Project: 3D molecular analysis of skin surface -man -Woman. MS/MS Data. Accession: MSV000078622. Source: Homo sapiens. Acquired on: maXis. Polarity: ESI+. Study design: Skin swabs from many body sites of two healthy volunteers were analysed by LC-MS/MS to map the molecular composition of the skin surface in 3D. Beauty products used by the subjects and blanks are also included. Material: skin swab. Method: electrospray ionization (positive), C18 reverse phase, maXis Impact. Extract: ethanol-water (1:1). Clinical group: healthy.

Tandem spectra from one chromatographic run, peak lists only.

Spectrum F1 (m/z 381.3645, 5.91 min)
(379.2762 : 1000)
(379.2314 : 557)
(377.0619 : 557)
(374.7278 : 684)
(374.6970 : 709)
(373.2078 : 443)
(363.2743 : 468)
(363.2152 : 418)
(362.2715 : 532)
(361.2383 : 418)
(358.0420 : 848)
(345.2767 : 393)
(345.2361 : 570)
(345.1658 : 582)
(337.1936 : 342)
(335.2124 : 557)
(322.9719 : 418)
(316.1988 : 532)
(313.1666 : 405)
(295.0681 : 342)
(293.0991 : 355)
(282.0014 : 228)
(264.2614 : 481)
(247.1259 : 430)
(242.1307 : 329)
(237.0853 : 582)
(225.1162 : 557)
(211.0943 : 393)
(197.0285 : 456)
(179.0328 : 456)
(127.0742 : 481)
(91.0255 : 544)

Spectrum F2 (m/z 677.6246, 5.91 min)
(675.4523 : 276)
(675.3822 : 264)
(669.9059 : 300)
(669.3788 : 196)
(660.4814 : 208)
(658.3710 : 252)
(655.3926 : 204)
(652.6954 : 196)
(639.4557 : 344)
(639.4170 : 224)
(636.3596 : 300)
(605.7137 : 216)
(565.3732 : 224)
(549.7643 : 196)
(515.3101 : 280)
(467.2401 : 208)
(457.0633 : 252)
(407.7674 : 216)
(399.7664 : 212)
(371.2268 : 264)
(361.1854 : 200)
(357.1991 : 192)
(334.9829 : 240)
(261.1298 : 196)
(228.2094 : 240)
(227.1966 : 1000)
(219.1227 : 220)
(219.0285 : 232)
(217.1536 : 220)
(183.1028 : 244)
(177.1130 : 220)
(175.0771 : 196)
(137.1287 : 204)
(135.0766 : 196)
(124.8810 : 244)
(109.0986 : 204)

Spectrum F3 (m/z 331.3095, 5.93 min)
(331.3074 : 104)
(329.1991 : 236)
(329.1738 : 111)
(314.1887 : 215)
(311.1801 : 222)
(309.9317 : 139)
(296.2417 : 194)
(292.3365 : 132)
(292.0201 : 153)
(290.1517 : 437)
(289.1554 : 1000)
(282.2187 : 194)
(277.2133 : 222)
(266.3000 : 285)
(257.2375 : 111)
(242.2824 : 194)
(233.0825 : 236)
(200.8652 : 278)
(191.1047 : 299)
(149.0564 : 83)
(125.0723 : 465)
(78.9609 : 69)

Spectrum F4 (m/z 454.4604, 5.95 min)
(452.2954 : 419)
(452.2259 : 238)
(451.2870 : 288)
(438.2859 : 312)
(436.2805 : 288)
(430.1958 : 262)
(413.2704 : 225)
(403.2804 : 275)
(394.2825 : 256)
(393.2361 : 206)
(374.1152 : 225)
(369.2431 : 219)
(337.9501 : 269)
(317.1617 : 225)
(314.2796 : 744)
(313.2771 : 1000)
(297.1394 : 175)
(293.1669 : 413)
(282.2819 : 256)
(281.2431 : 244)
(268.8615 : 169)
(257.1319 : 219)
(237.1893 : 244)
(214.9276 : 238)
(198.1835 : 250)
(191.0275 : 256)
(187.1475 : 281)
(183.1187 : 331)
(181.0860 : 288)
(163.1138 : 262)
(151.1088 : 281)
(133.9870 : 306)
(133.9686 : 175)
(127.1167 : 231)
(102.0538 : 350)
(91.0539 : 244)

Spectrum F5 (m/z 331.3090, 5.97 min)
(329.1626 : 407)
(314.3258 : 763)
(308.1927 : 678)
(307.1561 : 864)
(306.1490 : 542)
(290.1403 : 830)
(289.1554 : 712)
(277.9224 : 661)
(277.2063 : 407)
(273.1429 : 1000)
(271.2421 : 746)
(269.2107 : 593)
(264.8081 : 525)
(264.1350 : 491)
(263.0495 : 932)
(246.8942 : 644)
(238.9916 : 491)
(231.2055 : 932)
(221.0561 : 627)
(216.8631 : 627)
(215.8183 : 813)
(191.0880 : 678)
(150.1393 : 915)
(137.1332 : 695)

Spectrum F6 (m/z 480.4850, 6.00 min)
(478.2768 : 143)
(477.7461 : 214)
(477.2684 : 224)
(455.1335 : 214)
(451.2701 : 157)
(447.3179 : 167)
(427.2046 : 181)
(425.1876 : 214)
(424.7568 : 167)
(405.2474 : 152)
(393.1848 : 176)
(383.1719 : 205)
(378.2255 : 252)
(377.2741 : 229)
(371.2495 : 167)
(350.2043 : 229)
(345.2136 : 209)
(344.1902 : 195)
(341.2872 : 148)
(340.2917 : 662)
(339.2885 : 1000)
(323.1504 : 138)
(314.2624 : 157)
(309.2872 : 248)
(294.2115 : 233)
(291.1941 : 171)
(273.0969 : 186)
(266.1115 : 195)
(264.9474 : 190)
(248.7613 : 243)
(235.1069 : 138)
(229.0743 : 190)
(201.1133 : 181)
(198.0547 : 162)
(197.0534 : 162)
(169.1149 : 209)

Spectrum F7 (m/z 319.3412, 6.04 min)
(317.1973 : 690)
(317.1690 : 724)
(301.2148 : 500)
(301.1665 : 811)
(297.1465 : 862)
(295.1158 : 224)
(281.1631 : 569)
(279.1514 : 690)
(235.1192 : 1000)
(230.1086 : 897)
(226.9081 : 586)
(220.1076 : 1000)
(217.1653 : 828)
(206.1450 : 414)
(185.9219 : 621)
(155.1075 : 673)
(153.0524 : 914)
(109.0674 : 879)

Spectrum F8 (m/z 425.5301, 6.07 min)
(423.3065 : 54)
(423.2756 : 60)
(420.7801 : 50)
(407.8958 : 49)
(392.7038 : 66)
(388.2173 : 48)
(387.2652 : 54)
(359.1685 : 57)
(357.1312 : 49)
(355.1484 : 54)
(351.1882 : 54)
(343.1943 : 49)
(333.0081 : 46)
(326.2126 : 54)
(323.3451 : 48)
(323.3130 : 273)
(323.1112 : 70)
(322.3086 : 1000)
(320.9187 : 50)
(313.2298 : 76)
(311.2256 : 69)
(306.2154 : 46)
(305.1820 : 66)
(295.1910 : 57)
(283.1720 : 45)
(283.1419 : 46)
(266.2480 : 53)
(231.1330 : 61)
(214.0942 : 61)
(212.0783 : 57)
(206.0964 : 72)
(163.7956 : 52)
(145.1058 : 65)
(143.1089 : 64)
(135.1135 : 52)
(96.0870 : 52)

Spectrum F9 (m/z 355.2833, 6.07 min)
(355.2872 : 394)
(353.2684 : 346)
(353.2272 : 346)
(353.1936 : 442)
(353.1412 : 192)
(352.7935 : 221)
(347.1983 : 317)
(340.3080 : 615)
(339.3459 : 404)
(339.2685 : 404)
(339.1549 : 202)
(338.3367 : 1000)
(336.2769 : 404)
(335.2414 : 606)
(333.1824 : 375)
(332.1952 : 337)
(331.1933 : 663)
(321.2468 : 356)
(316.2411 : 260)
(315.1733 : 337)
(314.1814 : 356)
(313.1946 : 346)
(313.1664 : 308)
(295.2286 : 356)
(263.2304 : 337)
(260.1177 : 375)
(249.1821 : 298)
(245.1839 : 317)
(215.0561 : 423)
(160.9987 : 384)
(140.9248 : 433)
(133.0788 : 567)
(129.0716 : 442)
(125.0967 : 433)

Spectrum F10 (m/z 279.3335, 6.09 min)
(277.1370 : 216)
(275.1926 : 258)
(262.2241 : 320)
(261.2455 : 557)
(243.2156 : 526)
(241.1222 : 433)
(228.1057 : 536)
(221.1598 : 485)
(219.7712 : 381)
(210.1556 : 402)
(209.1414 : 289)
(209.0177 : 443)
(197.7889 : 258)
(195.1336 : 412)
(187.1530 : 299)
(167.1103 : 608)
(164.9667 : 216)
(162.9411 : 320)
(161.1275 : 433)
(159.1119 : 505)
(151.1114 : 536)
(149.1073 : 650)
(147.1119 : 268)
(134.8800 : 340)
(131.0870 : 309)
(123.1180 : 866)
(123.0841 : 598)
(121.0986 : 268)
(118.9209 : 423)
(109.1007 : 320)
(109.0591 : 505)
(95.0871 : 1000)

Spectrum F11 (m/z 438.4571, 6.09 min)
(436.2639 : 545)
(435.8151 : 533)
(423.3404 : 584)
(423.2902 : 481)
(420.2915 : 519)
(418.2329 : 792)
(413.2787 : 701)
(411.7026 : 676)
(396.6769 : 572)
(395.2475 : 494)
(387.2143 : 610)
(377.6919 : 598)
(377.2357 : 637)
(357.1445 : 506)
(355.1520 : 662)
(346.7165 : 610)
(327.1730 : 572)
(321.2112 : 572)
(305.1543 : 818)
(295.1603 : 533)
(293.2489 : 467)
(285.2930 : 649)
(284.2916 : 1000)
(267.1417 : 467)
(266.2786 : 1000)
(259.1590 : 494)
(241.1531 : 494)
(225.0505 : 662)
(223.1440 : 481)
(209.1155 : 584)
(202.1139 : 610)
(199.0558 : 701)
(164.9897 : 558)
(153.0918 : 558)
(131.8422 : 494)
(98.9856 : 688)

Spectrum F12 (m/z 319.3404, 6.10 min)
(317.2186 : 673)
(317.1734 : 1000)
(317.1158 : 735)
(316.9847 : 388)
(308.1685 : 775)
(305.0500 : 755)
(301.2044 : 408)
(299.6764 : 796)
(279.1847 : 592)
(266.9238 : 714)
(260.0343 : 735)
(257.1448 : 755)
(241.0666 : 388)
(235.1253 : 918)
(221.2190 : 816)
(219.0902 : 796)
(215.9997 : 408)
(185.9219 : 980)
(141.0572 : 837)
(123.0774 : 347)

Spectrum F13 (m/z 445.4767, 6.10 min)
(443.7186 : 587)
(443.3331 : 480)
(443.2837 : 427)
(443.2170 : 454)
(443.1781 : 1000)
(436.7753 : 694)
(429.2721 : 654)
(425.3602 : 440)
(410.2584 : 640)
(407.7391 : 507)
(406.1643 : 427)
(403.3112 : 507)
(392.2032 : 440)
(387.1294 : 507)
(384.1466 : 587)
(368.0666 : 520)
(367.1013 : 440)
(365.1062 : 387)
(349.3188 : 467)
(327.1550 : 507)
(319.1140 : 627)
(297.9428 : 454)
(296.9338 : 707)
(277.1436 : 707)
(276.1573 : 547)
(274.7669 : 413)
(249.9555 : 600)
(235.1711 : 587)
(222.8647 : 573)
(209.0465 : 560)
(174.1304 : 640)
(173.0765 : 720)
(155.0926 : 640)
(137.0984 : 627)
(123.1194 : 454)
(85.1013 : 533)

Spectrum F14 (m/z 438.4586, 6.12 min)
(436.2310 : 788)
(429.2401 : 712)
(424.6919 : 621)
(421.3164 : 1000)
(420.2811 : 667)
(401.2641 : 652)
(397.1768 : 576)
(395.2518 : 667)
(371.9059 : 576)
(365.7076 : 879)
(365.2206 : 621)
(364.2572 : 682)
(359.2066 : 636)
(355.6927 : 864)
(349.1935 : 697)
(334.2515 : 621)
(317.1693 : 788)
(295.2255 : 727)
(285.2999 : 712)
(285.0809 : 667)
(284.2931 : 636)
(277.1704 : 621)
(274.0914 : 803)
(267.2753 : 606)
(266.2831 : 955)
(263.2372 : 576)
(255.0433 : 773)
(243.1444 : 561)
(228.1299 : 652)
(225.1582 : 712)
(184.0654 : 545)
(159.1258 : 636)
(155.0110 : 742)
(141.0644 : 621)
(135.1183 : 636)
(109.1008 : 727)

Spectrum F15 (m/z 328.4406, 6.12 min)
(326.3316 : 237)
(314.1747 : 184)
(312.8006 : 100)
(312.3187 : 221)
(311.3112 : 600)
(311.2330 : 89)
(310.3086 : 1000)
(309.7112 : 263)
(309.2841 : 42)
(309.2422 : 158)
(292.3038 : 205)
(291.1912 : 189)
(291.1301 : 226)
(290.1530 : 253)
(289.1523 : 132)
(285.2590 : 74)
(285.1817 : 211)
(284.1342 : 200)
(280.9933 : 84)
(280.3018 : 342)
(275.2291 : 205)
(253.2066 : 253)
(252.2007 : 263)
(238.0086 : 305)
(237.1835 : 205)
(212.1626 : 147)
(211.1869 : 226)
(123.1129 : 184)

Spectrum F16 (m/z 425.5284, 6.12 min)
(423.2808 : 188)
(422.4640 : 161)
(405.2561 : 188)
(402.2253 : 260)
(398.7130 : 250)
(385.9157 : 266)
(366.1367 : 401)
(366.0577 : 240)
(365.1296 : 542)
(363.2648 : 234)
(361.3633 : 167)
(328.0882 : 271)
(324.3115 : 167)
(323.3584 : 177)
(323.3101 : 260)
(322.3097 : 1000)
(321.2007 : 276)
(319.1356 : 208)
(308.2107 : 224)
(307.2438 : 245)
(305.9581 : 292)
(282.0249 : 198)
(275.2093 : 312)
(265.2491 : 214)
(251.1716 : 234)
(238.1837 : 266)
(237.7723 : 234)
(230.1662 : 229)
(224.2156 : 245)
(195.1366 : 161)
(180.1449 : 198)
(180.1182 : 219)
(178.0093 : 167)
(172.1772 : 255)
(146.1891 : 250)
(143.1114 : 177)

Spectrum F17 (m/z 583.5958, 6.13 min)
(581.3654 : 1000)
(581.3113 : 530)
(580.3234 : 446)
(570.7233 : 506)
(559.8183 : 422)
(551.3615 : 494)
(548.3705 : 518)
(509.2705 : 458)
(507.2876 : 470)
(503.3199 : 482)
(495.3206 : 650)
(487.3020 : 518)
(486.4107 : 458)
(477.4641 : 422)
(447.3522 : 458)
(427.2382 : 662)
(421.7322 : 434)
(421.2338 : 446)
(413.2670 : 422)
(402.1535 : 542)
(373.1926 : 434)
(373.1427 : 554)
(366.1464 : 614)
(322.7075 : 602)
(317.0488 : 434)
(307.1712 : 518)
(299.1568 : 446)
(287.1509 : 446)
(277.2101 : 638)
(227.2085 : 506)
(201.0910 : 446)
(183.0975 : 422)
(181.0782 : 542)
(156.0309 : 422)
(147.0951 : 578)
(132.1143 : 638)

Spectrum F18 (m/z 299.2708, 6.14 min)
(297.0952 : 644)
(289.1404 : 661)
(288.1566 : 780)
(283.1656 : 763)
(282.0283 : 373)
(281.1501 : 1000)
(281.0633 : 492)
(280.1500 : 1000)
(277.0909 : 288)
(276.0088 : 576)
(273.1598 : 729)
(273.0809 : 695)
(262.0504 : 407)
(259.9640 : 627)
(257.2440 : 593)
(234.0953 : 797)
(229.0415 : 831)
(118.9210 : 237)
(106.9252 : 475)
(105.0650 : 915)

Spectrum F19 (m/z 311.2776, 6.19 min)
(309.1656 : 138)
(309.1301 : 195)
(293.2292 : 232)
(293.1610 : 191)
(292.1976 : 146)
(291.1916 : 118)
(275.1932 : 142)
(265.1815 : 146)
(264.2361 : 175)
(253.2038 : 126)
(236.9694 : 171)
(229.0780 : 159)
(213.0536 : 154)
(212.0962 : 175)
(203.1735 : 183)
(197.0484 : 179)
(191.0858 : 150)
(178.9480 : 195)
(166.0987 : 159)
(162.0942 : 199)
(161.9853 : 191)
(161.1405 : 163)
(161.0954 : 480)
(159.1235 : 215)
(137.0941 : 142)
(135.0768 : 130)
(135.0432 : 1000)
(125.0948 : 146)
(125.0570 : 146)
(118.0764 : 191)
(111.0446 : 211)
(108.0559 : 171)
(105.0693 : 211)

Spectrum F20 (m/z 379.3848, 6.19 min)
(377.2568 : 812)
(377.2296 : 938)
(377.1438 : 1000)
(375.0137 : 709)
(363.2160 : 812)
(349.0481 : 1000)
(345.2442 : 646)
(342.1748 : 375)
(335.2386 : 834)
(331.2791 : 729)
(319.2192 : 667)
(318.1273 : 729)
(312.1996 : 312)
(301.0773 : 917)
(290.1399 : 938)
(289.8824 : 875)
(289.0495 : 917)
(287.0430 : 750)
(247.0857 : 709)
(187.1426 : 834)
(181.9847 : 604)
(169.0119 : 709)
(151.8538 : 604)
(133.0952 : 917)

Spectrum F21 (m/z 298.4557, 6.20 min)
(293.2632 : 508)
(281.1672 : 603)
(269.1071 : 317)
(263.2343 : 540)
(261.2075 : 365)
(257.2379 : 603)
(240.1751 : 270)
(239.9285 : 492)
(239.0601 : 381)
(238.9585 : 540)
(228.0972 : 762)
(228.0641 : 540)
(227.0945 : 619)
(219.0112 : 635)
(209.1880 : 461)
(201.1308 : 984)
(191.1752 : 587)
(185.1634 : 1000)
(183.0547 : 889)
(163.0685 : 635)
(123.1197 : 667)

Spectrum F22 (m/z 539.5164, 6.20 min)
(537.3280 : 517)
(522.2955 : 540)
(521.2794 : 437)
(507.3959 : 425)
(504.3569 : 460)
(497.3518 : 448)
(494.2723 : 609)
(479.2841 : 483)
(476.3263 : 724)
(467.1465 : 598)
(466.1750 : 425)
(439.2834 : 506)
(426.2112 : 529)
(412.3013 : 460)
(405.3087 : 425)
(392.2392 : 575)
(376.1591 : 517)
(362.1473 : 425)
(351.1369 : 598)
(349.2750 : 425)
(349.2415 : 908)
(307.1919 : 586)
(299.0574 : 483)
(293.2112 : 483)
(275.2074 : 563)
(257.1422 : 414)
(249.1513 : 609)
(245.1380 : 529)
(238.1287 : 506)
(227.2025 : 529)
(227.1605 : 471)
(221.1100 : 1000)
(212.1977 : 598)
(191.0666 : 563)
(186.0607 : 621)
(107.0488 : 517)

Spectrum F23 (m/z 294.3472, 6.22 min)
(292.8032 : 171)
(292.1600 : 197)
(279.2171 : 193)
(278.2270 : 276)
(277.2140 : 1000)
(273.1140 : 202)
(255.2279 : 158)
(239.1430 : 140)
(237.2236 : 158)
(236.9019 : 175)
(235.1654 : 162)
(231.0034 : 232)
(221.1495 : 215)
(204.0707 : 158)
(203.0316 : 145)
(193.1184 : 162)
(186.1421 : 241)
(180.1371 : 167)
(179.1395 : 193)
(165.9345 : 246)
(160.1333 : 175)
(151.1116 : 158)
(142.1158 : 180)
(139.1121 : 184)
(138.0860 : 158)
(135.1207 : 171)
(123.9778 : 171)
(121.1010 : 224)
(121.0660 : 154)
(109.1029 : 281)
(103.0394 : 175)
(95.0823 : 171)

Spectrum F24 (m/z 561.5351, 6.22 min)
(559.4469 : 460)
(559.3300 : 1000)
(559.2115 : 529)
(558.8681 : 632)
(558.8352 : 517)
(555.3408 : 586)
(547.3602 : 563)
(543.3923 : 517)
(523.3735 : 563)
(518.7314 : 494)
(509.3159 : 483)
(489.1447 : 517)
(485.2970 : 471)
(464.3033 : 471)
(455.3171 : 494)
(445.2489 : 494)
(425.1968 : 494)
(387.2111 : 598)
(371.7298 : 689)
(367.3079 : 494)
(361.2426 : 460)
(360.2260 : 586)
(359.2258 : 517)
(358.9807 : 644)
(354.8042 : 460)
(339.1849 : 747)
(337.2051 : 575)
(331.1835 : 494)
(303.1801 : 529)
(268.1415 : 575)
(233.1922 : 621)
(227.2053 : 494)
(223.1355 : 632)
(149.0104 : 529)
(113.0605 : 494)
(99.0452 : 609)

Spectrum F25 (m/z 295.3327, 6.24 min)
(293.2426 : 481)
(293.2086 : 319)
(286.8444 : 325)
(279.2184 : 213)
(278.2204 : 288)
(277.2167 : 400)
(267.0153 : 262)
(259.0186 : 256)
(256.2367 : 281)
(253.1087 : 244)
(235.1685 : 319)
(231.9480 : 256)
(229.0809 : 337)
(212.9809 : 281)
(212.0903 : 319)
(203.1762 : 269)
(198.1924 : 375)
(189.1240 : 256)
(186.2290 : 225)
(186.1339 : 294)
(180.1558 : 250)
(180.1371 : 275)
(179.1423 : 406)
(175.1458 : 213)
(161.1315 : 450)
(160.1336 : 1000)
(155.1797 : 312)
(147.1170 : 300)
(145.1013 : 225)
(143.0591 : 406)
(142.1253 : 225)
(136.1208 : 312)
(131.0006 : 256)
(123.1196 : 262)
(119.0883 : 306)
(110.0862 : 213)

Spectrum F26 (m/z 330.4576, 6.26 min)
(328.9542 : 219)
(315.2235 : 286)
(314.7714 : 67)
(313.3432 : 429)
(313.3186 : 1000)
(312.3823 : 448)
(312.3235 : 838)
(310.3107 : 371)
(295.3080 : 324)
(294.3176 : 257)
(294.1976 : 114)
(283.1593 : 248)
(282.3105 : 419)
(268.2915 : 267)
(267.1812 : 429)
(243.0981 : 409)
(236.1583 : 314)
(233.1527 : 381)
(229.1472 : 324)
(223.0523 : 362)
(222.1083 : 419)
(149.9715 : 676)
(134.9982 : 314)
(119.0818 : 533)

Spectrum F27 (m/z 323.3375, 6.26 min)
(321.2478 : 481)
(321.1761 : 546)
(314.0551 : 468)
(305.1515 : 845)
(287.0568 : 403)
(285.0879 : 182)
(279.1952 : 558)
(279.0888 : 481)
(277.2237 : 351)
(262.8147 : 364)
(248.2945 : 234)
(247.1670 : 727)
(245.8766 : 571)
(158.1035 : 429)
(135.0028 : 494)
(125.1438 : 702)
(123.1219 : 571)
(94.9980 : 1000)
(93.0665 : 520)

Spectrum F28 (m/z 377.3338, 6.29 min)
(375.3448 : 96)
(371.8141 : 123)
(361.2236 : 130)
(356.7746 : 106)
(356.6844 : 80)
(353.1829 : 96)
(329.2464 : 43)
(321.2259 : 110)
(321.1653 : 143)
(318.1199 : 56)
(317.2651 : 140)
(317.2110 : 100)
(310.7208 : 193)
(308.7596 : 60)
(301.1876 : 106)
(299.2766 : 56)
(299.2327 : 150)
(298.2413 : 296)
(297.2377 : 1000)
(277.2169 : 140)
(248.0906 : 113)
(227.0613 : 150)
(220.1168 : 53)
(217.1597 : 96)
(210.8344 : 73)
(200.0906 : 189)
(193.0796 : 153)
(136.0428 : 73)
(106.9191 : 80)
(105.0284 : 189)

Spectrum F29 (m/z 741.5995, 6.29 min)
(739.9405 : 204)
(739.4460 : 370)
(738.9614 : 213)
(723.4178 : 190)
(722.5113 : 194)
(671.3995 : 222)
(647.0350 : 199)
(577.2933 : 208)
(575.7739 : 208)
(557.3260 : 236)
(551.3058 : 181)
(545.3554 : 204)
(523.3559 : 181)
(489.3910 : 213)
(454.1967 : 218)
(404.2434 : 250)
(404.1554 : 227)
(403.2906 : 389)
(402.2176 : 185)
(401.1748 : 241)
(400.1890 : 208)
(399.1802 : 1000)
(397.2184 : 199)
(394.2597 : 190)
(387.3089 : 181)
(375.2176 : 208)
(367.2506 : 181)
(365.1362 : 681)
(356.8611 : 227)
(338.2106 : 241)
(331.1629 : 181)
(318.2193 : 241)
(295.0992 : 231)
(215.1177 : 199)
(175.1352 : 199)
(109.1029 : 236)

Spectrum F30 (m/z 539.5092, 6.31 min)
(537.7237 : 286)
(537.3338 : 1000)
(537.2439 : 268)
(536.8265 : 423)
(536.3173 : 268)
(521.3765 : 262)
(521.3199 : 292)
(520.7134 : 256)
(506.8126 : 303)
(503.2842 : 280)
(490.9900 : 310)
(461.2935 : 369)
(437.2415 : 316)
(433.3017 : 238)
(395.1371 : 262)
(387.2108 : 274)
(372.1593 : 256)
(365.1331 : 327)
(356.2372 : 321)
(337.2743 : 310)
(323.2189 : 310)
(311.2119 : 256)
(295.1947 : 238)
(270.1392 : 262)
(256.2372 : 268)
(244.2658 : 256)
(227.2043 : 500)
(210.1529 : 238)
(209.1474 : 262)
(209.1243 : 232)
(193.0601 : 268)
(177.1157 : 256)
(156.1105 : 333)
(141.0951 : 238)
(133.0867 : 327)
(77.9663 : 298)

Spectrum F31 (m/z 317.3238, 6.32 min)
(317.3217 : 331)
(315.2270 : 1000)
(315.1419 : 379)
(315.1065 : 266)
(257.2184 : 226)
(257.1514 : 258)
(253.1370 : 274)
(223.2007 : 250)
(220.1019 : 492)
(180.0942 : 428)
(172.0467 : 379)
(155.9166 : 161)
(155.8918 : 242)
(153.0132 : 411)

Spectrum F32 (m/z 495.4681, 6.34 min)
(493.8099 : 920)
(493.3172 : 852)
(492.8350 : 500)
(492.2697 : 489)
(479.2487 : 432)
(475.1886 : 466)
(472.3040 : 432)
(472.2737 : 432)
(464.1487 : 523)
(451.2751 : 568)
(442.7933 : 568)
(439.3205 : 466)
(417.7411 : 727)
(411.2389 : 523)
(411.0170 : 454)
(365.1309 : 591)
(342.1707 : 477)
(325.2829 : 602)
(325.2255 : 489)
(323.1117 : 477)
(321.2508 : 454)
(282.1687 : 636)
(275.1764 : 454)
(274.1376 : 500)
(236.2101 : 511)
(234.1898 : 511)
(227.1986 : 1000)
(223.0908 : 579)
(218.1078 : 682)
(165.0845 : 454)
(160.9913 : 477)
(155.0680 : 489)
(153.0920 : 579)
(133.0997 : 557)
(111.1199 : 489)
(95.1085 : 500)

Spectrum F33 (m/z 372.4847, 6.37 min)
(370.2880 : 446)
(357.2178 : 542)
(355.2835 : 349)
(354.3652 : 277)
(352.1585 : 241)
(351.1734 : 711)
(339.1806 : 422)
(331.0574 : 398)
(319.2918 : 530)
(315.2547 : 265)
(313.1771 : 614)
(293.1263 : 398)
(286.0020 : 470)
(285.2672 : 518)
(285.2285 : 145)
(284.2658 : 603)
(283.2615 : 1000)
(281.2433 : 626)
(266.2610 : 446)
(245.2276 : 337)
(243.8832 : 410)
(231.1210 : 434)
(229.1286 : 482)
(227.0550 : 422)
(203.9453 : 410)
(171.0978 : 566)
(154.0264 : 374)

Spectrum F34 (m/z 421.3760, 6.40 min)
(419.2836 : 63)
(419.2347 : 60)
(418.3714 : 71)
(415.2351 : 94)
(410.2102 : 65)
(401.7104 : 60)
(399.1620 : 79)
(392.1167 : 53)
(389.2651 : 45)
(387.2458 : 71)
(382.1453 : 50)
(381.2583 : 54)
(379.2599 : 57)
(361.1930 : 59)
(343.2940 : 76)
(342.3913 : 80)
(342.2696 : 287)
(341.2654 : 1000)
(313.0574 : 57)
(308.9866 : 76)
(301.2391 : 56)
(300.3763 : 50)
(249.8675 : 79)
(237.7845 : 69)
(234.0587 : 59)
(228.1959 : 56)
(227.2200 : 59)
(227.1810 : 77)
(215.1817 : 44)
(212.8470 : 71)
(175.1113 : 76)
(157.1040 : 71)
(98.8985 : 62)

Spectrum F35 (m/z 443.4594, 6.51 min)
(441.7721 : 760)
(441.2650 : 801)
(438.3121 : 347)
(425.2122 : 347)
(424.3112 : 264)
(423.2952 : 339)
(415.7672 : 264)
(406.3229 : 355)
(399.2382 : 314)
(398.1416 : 281)
(390.2676 : 306)
(381.1502 : 331)
(377.1979 : 347)
(364.3085 : 1000)
(363.3563 : 339)
(363.3019 : 628)
(360.1959 : 314)
(355.2130 : 331)
(351.0846 : 322)
(339.1594 : 314)
(327.2133 : 347)
(315.2023 : 488)
(276.7204 : 256)
(265.7293 : 297)
(251.1940 : 388)
(237.1195 : 289)
(231.0972 : 322)
(227.0525 : 355)
(211.1265 : 347)
(175.1090 : 297)
(149.0931 : 355)
(140.0737 : 413)
(139.0206 : 281)
(119.1579 : 331)
(109.1009 : 363)
(105.0692 : 355)

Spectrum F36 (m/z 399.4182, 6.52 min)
(397.7255 : 654)
(397.3327 : 731)
(397.2851 : 577)
(397.2217 : 981)
(381.3218 : 750)
(379.2535 : 692)
(377.6818 : 981)
(371.2205 : 577)
(363.3114 : 1000)
(363.2280 : 827)
(362.1290 : 288)
(356.1969 : 885)
(354.9737 : 673)
(353.2100 : 731)
(347.2331 : 635)
(342.9193 : 538)
(339.1600 : 404)
(337.2278 : 538)
(316.7061 : 731)
(310.3113 : 615)
(309.2641 : 615)
(307.0320 : 692)
(305.0512 : 635)
(265.0976 : 231)
(263.1321 : 750)
(217.1954 : 269)
(215.0161 : 577)
(207.1298 : 846)
(193.8689 : 865)
(79.0261 : 846)

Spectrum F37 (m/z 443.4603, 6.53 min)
(441.7666 : 348)
(441.4216 : 269)
(441.3752 : 115)
(441.3260 : 133)
(441.2650 : 1000)
(441.1964 : 133)
(440.4011 : 201)
(427.2889 : 106)
(425.3250 : 145)
(424.2422 : 106)
(423.3083 : 103)
(409.2833 : 106)
(400.1579 : 136)
(397.3605 : 112)
(388.3287 : 124)
(363.3248 : 109)
(359.2191 : 112)
(349.6773 : 121)
(343.0851 : 118)
(342.1606 : 145)
(315.1923 : 106)
(301.2816 : 106)
(293.1717 : 162)
(289.2327 : 103)
(263.1669 : 112)
(223.0587 : 139)
(221.1134 : 118)
(210.0699 : 139)
(209.0473 : 153)
(206.0544 : 147)
(199.1072 : 142)
(188.1269 : 159)
(179.1001 : 100)
(167.0672 : 115)
(160.0010 : 145)
(133.1437 : 118)

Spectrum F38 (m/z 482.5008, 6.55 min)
(480.2529 : 358)
(479.3768 : 309)
(478.3143 : 390)
(465.3130 : 317)
(464.3086 : 325)
(437.1642 : 398)
(423.3163 : 333)
(421.2673 : 406)
(396.1955 : 406)
(393.0411 : 431)
(389.2001 : 480)
(387.1536 : 382)
(369.1572 : 317)
(362.2505 : 342)
(342.3080 : 496)
(341.3046 : 1000)
(335.1520 : 439)
(328.2878 : 350)
(326.1604 : 317)
(322.2050 : 309)
(310.3162 : 309)
(265.0979 : 301)
(260.2121 : 366)
(228.2060 : 342)
(219.1385 : 561)
(219.0530 : 374)
(214.9551 : 333)
(201.1483 : 480)
(199.1326 : 431)
(198.0586 : 423)
(168.1210 : 374)
(165.0897 : 342)
(154.9745 : 333)
(135.0425 : 415)
(121.1014 : 333)
(109.1054 : 406)

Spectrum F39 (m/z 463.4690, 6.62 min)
(461.3118 : 570)
(460.7324 : 419)
(460.3442 : 465)
(454.4838 : 407)
(443.3450 : 419)
(431.3311 : 442)
(430.2821 : 570)
(425.6961 : 605)
(424.2234 : 465)
(423.2853 : 453)
(421.2694 : 535)
(403.4662 : 512)
(397.2708 : 744)
(394.7365 : 710)
(393.3026 : 453)
(378.2404 : 430)
(377.1915 : 1000)
(366.1936 : 395)
(338.1762 : 523)
(313.0598 : 477)
(272.2154 : 419)
(260.8842 : 442)
(259.9305 : 430)
(251.1229 : 477)
(247.0809 : 395)
(243.1647 : 651)
(239.1106 : 430)
(226.9519 : 419)
(215.0890 : 477)
(187.1491 : 512)
(181.0822 : 430)
(165.0830 : 477)
(155.1062 : 419)
(149.0915 : 477)
(133.0822 : 593)
(100.9121 : 512)

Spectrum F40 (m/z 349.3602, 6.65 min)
(347.7494 : 393)
(327.0274 : 639)
(326.1715 : 164)
(320.6783 : 885)
(305.2013 : 836)
(305.0518 : 98)
(304.2703 : 737)
(301.1716 : 639)
(295.1894 : 803)
(270.0980 : 426)
(269.2713 : 639)
(263.1190 : 525)
(259.2310 : 623)
(236.1102 : 688)
(193.0500 : 459)
(179.1057 : 295)
(176.1064 : 934)
(159.1165 : 1000)
(139.1126 : 721)
(135.0727 : 672)
(122.9524 : 459)
